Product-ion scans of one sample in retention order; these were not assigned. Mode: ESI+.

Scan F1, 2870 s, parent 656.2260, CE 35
peak	m/z	I(rel)
1	206.990	143
2	223.111	236
3	267.108	121
4	281.196	81
5	296.867	54
6	355.143	562
7	370.956	1000
8	429.031	108
9	444.976	492
10	592.064	60
11	592.717	148
12	637.350	59

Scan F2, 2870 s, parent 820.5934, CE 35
peak	m/z	I(rel)
1	269.306	186
2	287.259	219
3	288.304	235
4	304.954	83
5	309.214	984
6	310.330	592
7	328.294	55
8	344.273	55
9	361.263	283
10	362.334	86
11	380.246	60
12	422.508	46
13	443.464	56
14	494.207	53
15	497.039	42
16	503.989	42
17	504.739	75
18	522.692	76
19	530.727	41
20	549.564	56
21	596.434	372
22	601.810	40
23	613.887	682
24	614.537	1000
25	641.485	133
26	642.594	55
27	666.415	53
28	767.647	46
29	785.937	98

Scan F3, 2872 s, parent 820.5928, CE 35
peak	m/z	I(rel)
1	267.276	55
2	269.196	91
3	287.226	248
4	309.322	906
5	311.244	44
6	361.288	289
7	409.346	55
8	503.543	45
9	521.438	96
10	595.367	346
11	613.425	1000

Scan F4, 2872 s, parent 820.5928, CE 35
peak	m/z	I(rel)
1	260.106	79
2	269.285	124
3	287.174	312
4	309.247	766
5	310.307	333
6	311.203	48
7	359.317	43
8	361.086	140
9	362.161	294
10	408.926	84
11	445.392	54
12	472.531	85
13	502.537	104
14	504.736	77
15	521.366	79
16	522.455	85
17	530.496	64
18	545.426	61
19	595.823	143
20	596.619	298
21	613.535	270
22	614.449	1000
23	624.561	43
24	641.613	69
25	642.568	65
26	665.023	43

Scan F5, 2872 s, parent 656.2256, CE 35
peak	m/z	I(rel)
1	207.163	107
2	223.060	227
3	267.053	87
4	281.122	65
5	297.048	43
6	355.118	521
7	370.966	1000
8	429.118	92
9	444.994	391
10	591.897	42
11	592.706	154
12	637.410	42

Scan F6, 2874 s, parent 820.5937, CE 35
peak	m/z	I(rel)
1	267.145	41
2	285.246	72
3	287.331	205
4	309.297	1000
5	311.359	62
6	359.359	43
7	361.386	281
8	503.529	51
9	521.545	93
10	595.513	310
11	613.456	963

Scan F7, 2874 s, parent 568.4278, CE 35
peak	m/z	I(rel)
1	185.227	44
2	187.194	46
3	197.199	65
4	338.260	522
5	429.324	61
6	430.305	116
7	458.344	47
8	475.773	142
9	476.393	1000
10	550.397	55

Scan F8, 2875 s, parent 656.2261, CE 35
peak	m/z	I(rel)
1	207.087	132
2	223.048	240
3	267.117	113
4	281.198	53
5	355.048	555
6	370.967	1000
7	429.058	81
8	444.295	42
9	444.947	348
10	592.076	46
11	592.805	167
12	637.517	61

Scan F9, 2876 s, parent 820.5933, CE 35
peak	m/z	I(rel)
1	287.252	179
2	309.350	902
3	361.404	206
4	521.526	102
5	595.433	278
6	613.533	1000

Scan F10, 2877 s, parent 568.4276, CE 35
peak	m/z	I(rel)
1	197.247	58
2	323.352	45
3	338.176	558
4	429.483	64
5	430.404	91
6	458.348	46
7	476.225	1000
8	550.463	63

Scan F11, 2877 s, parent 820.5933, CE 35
peak	m/z	I(rel)
1	269.311	114
2	285.779	41
3	287.329	128
4	309.339	654
5	310.320	407
6	361.380	438
7	362.380	114
8	418.380	48
9	504.449	83
10	522.419	133
11	595.602	110
12	596.556	173
13	613.447	228
14	614.470	1000
15	642.606	42
16	803.240	49

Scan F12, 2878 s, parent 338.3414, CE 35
peak	m/z	I(rel)
1	135.177	61
2	191.211	46
3	198.234	51
4	212.202	52
5	226.280	68
6	254.248	71
7	268.336	95
8	282.300	58
9	303.286	713
10	321.268	1000

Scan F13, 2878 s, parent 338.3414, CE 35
peak	m/z	I(rel)
1	280.218	53
2	303.338	95
3	304.369	779
4	321.295	181
5	322.338	1000

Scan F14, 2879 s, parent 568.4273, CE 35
peak	m/z	I(rel)
1	197.193	51
2	209.212	48
3	338.201	596
4	429.462	49
5	430.268	104
6	476.187	1000
7	550.253	65

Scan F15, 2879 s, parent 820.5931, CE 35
peak	m/z	I(rel)
1	285.198	60
2	311.245	71
3	361.235	251
4	405.335	40
5	521.576	92
6	529.340	73
7	539.701	45
8	595.508	299
9	613.490	1000
10	641.394	53
11	678.919	43

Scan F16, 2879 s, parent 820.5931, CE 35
peak	m/z	I(rel)
1	259.260	106
2	268.899	73
3	287.329	156
4	288.294	109
5	309.295	786
6	311.337	58
7	312.389	109
8	338.320	77
9	342.989	48
10	359.446	42
11	361.090	238
12	362.330	293
13	386.405	61
14	447.335	45
15	504.664	44
16	521.624	48
17	522.501	169
18	595.580	171
19	596.529	299
20	613.649	583
21	614.540	1000
22	641.708	105
23	642.435	45
24	679.339	59
25	757.328	67

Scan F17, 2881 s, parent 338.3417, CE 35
peak	m/z	I(rel)
1	109.140	48
2	128.139	43
3	135.140	59
4	149.192	66
5	163.147	53
6	212.142	55
7	226.236	68
8	240.197	79
9	254.241	74
10	282.315	68
11	303.361	743
12	321.306	1000

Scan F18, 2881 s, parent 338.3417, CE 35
peak	m/z	I(rel)
1	149.137	50
2	163.113	49
3	198.221	41
4	227.275	41
5	269.305	52
6	283.295	47
7	303.303	203
8	304.338	715
9	322.305	1000

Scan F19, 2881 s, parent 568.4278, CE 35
peak	m/z	I(rel)
1	175.139	41
2	209.193	49
3	323.284	41
4	338.236	503
5	430.269	86
6	458.379	47
7	476.208	1000
8	550.378	57

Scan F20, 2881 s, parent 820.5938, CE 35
peak	m/z	I(rel)
1	269.268	107
2	287.279	199
3	309.366	850
4	361.334	230
5	503.439	46
6	521.393	125
7	594.952	69
8	595.569	231
9	613.521	1000
10	641.433	57

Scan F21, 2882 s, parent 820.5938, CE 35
peak	m/z	I(rel)
1	286.292	43
2	309.293	680
3	310.374	432
4	311.375	42
5	313.699	41
6	361.115	124
7	362.233	177
8	521.363	61
9	522.634	94
10	595.494	84
11	596.478	333
12	610.504	47
13	613.501	317
14	614.529	1000
15	641.465	69

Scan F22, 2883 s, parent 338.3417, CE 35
peak	m/z	I(rel)
1	109.072	43
2	135.141	55
3	149.125	62
4	163.138	62
5	184.182	42
6	254.248	71
7	268.329	62
8	282.348	62
9	303.360	745
10	321.273	1000
11	322.321	211

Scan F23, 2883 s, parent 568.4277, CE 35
peak	m/z	I(rel)
1	197.015	67
2	209.202	46
3	211.045	55
4	323.209	52
5	338.203	498
6	429.471	72
7	430.440	105
8	458.255	43
9	475.709	123
10	476.355	1000
11	550.306	97

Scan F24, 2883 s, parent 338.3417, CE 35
peak	m/z	I(rel)
1	135.127	48
2	149.154	47
3	212.247	42
4	241.251	46
5	269.335	59
6	280.300	54
7	283.293	41
8	304.367	686
9	321.382	308
10	322.322	1000

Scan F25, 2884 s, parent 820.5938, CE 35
peak	m/z	I(rel)
1	287.216	182
2	309.266	1000
3	361.400	190
4	503.384	81
5	515.521	46
6	521.564	117
7	595.363	341
8	612.882	84
9	613.531	807
10	641.386	59
11	679.142	50

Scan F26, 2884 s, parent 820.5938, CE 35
peak	m/z	I(rel)
1	235.069	65
2	267.237	48
3	269.336	104
4	287.300	194
5	288.252	107
6	309.263	763
7	310.284	236
8	438.162	46
9	461.705	44
10	503.312	50
11	504.366	82
12	516.284	41
13	521.531	72
14	522.598	126
15	595.532	69
16	596.563	301
17	613.566	390
18	614.494	1000
19	642.546	85

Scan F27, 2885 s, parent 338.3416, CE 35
peak	m/z	I(rel)
1	135.137	61
2	149.188	61
3	177.193	42
4	226.216	73
5	240.279	67
6	254.263	83
7	268.276	52
8	282.254	58
9	303.314	717
10	304.331	132
11	321.274	1000
12	322.378	188

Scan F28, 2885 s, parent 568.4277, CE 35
peak	m/z	I(rel)
1	338.252	493
2	429.406	77
3	430.272	110
4	458.286	51
5	476.223	1000

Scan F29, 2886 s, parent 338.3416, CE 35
peak	m/z	I(rel)
1	149.159	46
2	163.176	53
3	280.294	44
4	321.314	232
5	322.301	1000

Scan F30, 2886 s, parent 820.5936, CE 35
peak	m/z	I(rel)
1	269.251	115
2	287.298	152
3	309.290	1000
4	311.309	71
5	359.366	47
6	361.320	303
7	419.358	46
8	437.232	62
9	503.368	45
10	521.362	119
11	539.447	52
12	595.534	455
13	612.910	59
14	613.551	921
15	641.471	83

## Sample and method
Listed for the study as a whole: Physcomitrium patens, blank sample
Acquired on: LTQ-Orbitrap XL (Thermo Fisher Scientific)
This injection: treatment: 34S treatment; strain: Gransden; organism: Physcomitrium patens
Title: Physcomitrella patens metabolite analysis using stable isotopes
